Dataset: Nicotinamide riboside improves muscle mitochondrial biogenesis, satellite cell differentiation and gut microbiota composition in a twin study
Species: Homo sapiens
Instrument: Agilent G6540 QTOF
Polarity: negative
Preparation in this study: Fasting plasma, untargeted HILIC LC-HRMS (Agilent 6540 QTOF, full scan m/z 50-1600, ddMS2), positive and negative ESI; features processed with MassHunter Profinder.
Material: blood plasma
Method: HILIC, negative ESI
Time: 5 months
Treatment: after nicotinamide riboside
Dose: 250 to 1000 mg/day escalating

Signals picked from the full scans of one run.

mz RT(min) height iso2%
268.987 6.61 1.2e3 -
464.996 6.61 8.4e2 -
294.986 6.62 1.2e3 -
412.992 6.62 9.4e2 -
352.994 6.62 8.8e2 -
536.996 6.62 8.4e2 -
341.000 6.63 9.6e2 -
571.004 6.63 8.6e2 -
545.000 6.63 8.5e2 -
394.989 6.63 8.4e2 -
512.998 6.63 8.3e2 -
684.996 6.63 8.3e2 -
669.004 6.63 8.1e2 -
326.992 6.64 1.1e3 -
424.988 6.64 1.0e3 -
470.995 6.64 1.0e3 -
466.995 6.64 8.8e2 -
302.991 6.64 8.2e2 -
318.983 6.66 1.3e3 -
546.999 6.66 9.1e2 -
654.997 6.66 8.3e2 -
360.994 6.67 9.1e2 -
186.103 6.67 8.7e2 -
508.998 6.67 8.3e2 -
390.998 6.68 1.1e3 -
490.996 6.68 1.0e3 -
334.993 6.68 9.6e2 -
356.990 6.68 9.4e2 -
456.994 6.68 9.1e2 -
610.998 6.68 8.4e2 -
544.993 6.69 8.8e2 -
386.994 6.70 9.4e2 -
614.992 6.70 9.3e2 -
396.993 6.71 1.1e3 -
408.994 6.71 1.1e3 -
292.986 6.71 1.0e3 -
322.994 6.71 9.8e2 -
580.999 6.71 9.1e2 -
573.003 6.71 8.6e2 -
564.997 6.71 8.3e2 -
498.994 6.71 8.1e2 -
428.997 6.72 9.6e2 -
356.997 6.73 1.1e3 -
344.993 6.74 1.3e3 -
484.995 6.74 1.0e3 -
434.992 6.74 9.7e2 -
532.999 6.74 9.3e2 -
382.997 6.74 8.7e2 -
342.993 6.75 9.3e2 -
474.991 6.75 8.7e2 -
615.005 6.75 8.4e2 -
609.001 6.76 8.3e2 -
384.994 6.77 9.3e2 -
468.997 6.77 8.8e2 -
522.993 6.77 8.5e2 -
228.994 6.78 1.1e3 -
376.994 6.78 1.0e3 -
452.991 6.78 8.4e2 -
506.992 6.79 8.5e2 -
348.994 6.79 8.2e2 -
540.990 6.80 1.1e3 -
296.997 6.80 9.0e2 -
773.004 6.80 8.2e2 -
362.997 6.81 8.8e2 -
358.996 6.82 1.2e3 -
332.998 6.82 9.1e2 -
398.998 6.82 8.7e2 -
264.991 6.83 1.2e3 -
729.007 6.83 8.4e2 -
505.003 6.84 9.7e2 -
286.985 6.84 8.7e2 -
256.988 6.85 9.6e2 -
604.999 6.85 8.5e2 -
432.991 6.86 8.9e2 -
745.003 6.86 8.6e2 -
118.993 6.87 1.0e3 -
545.003 6.87 8.3e2 -
799.007 6.88 8.3e2 -
633.003 6.89 9.3e2 -
592.996 6.89 8.2e2 -
388.998 6.89 8.1e2 -
719.004 6.91 8.3e2 -
602.993 6.91 8.3e2 -
324.996 6.91 8.2e2 -
537.000 6.92 9.8e2 -
314.992 6.92 9.6e2 -
404.994 6.92 8.4e2 -
432.997 6.93 1.1e3 -
616.996 6.93 9.3e2 -
473.005 6.93 8.7e2 -
368.994 6.94 9.7e2 -
376.986 6.94 9.1e2 -
334.993 6.94 8.8e2 -
226.991 6.94 8.6e2 -
597.001 6.94 8.3e2 -
268.055 6.95 1.2e3 -
356.996 6.95 1.0e3 -
370.994 6.95 9.3e2 -
316.987 6.96 1.1e3 -
394.987 6.96 8.5e2 -
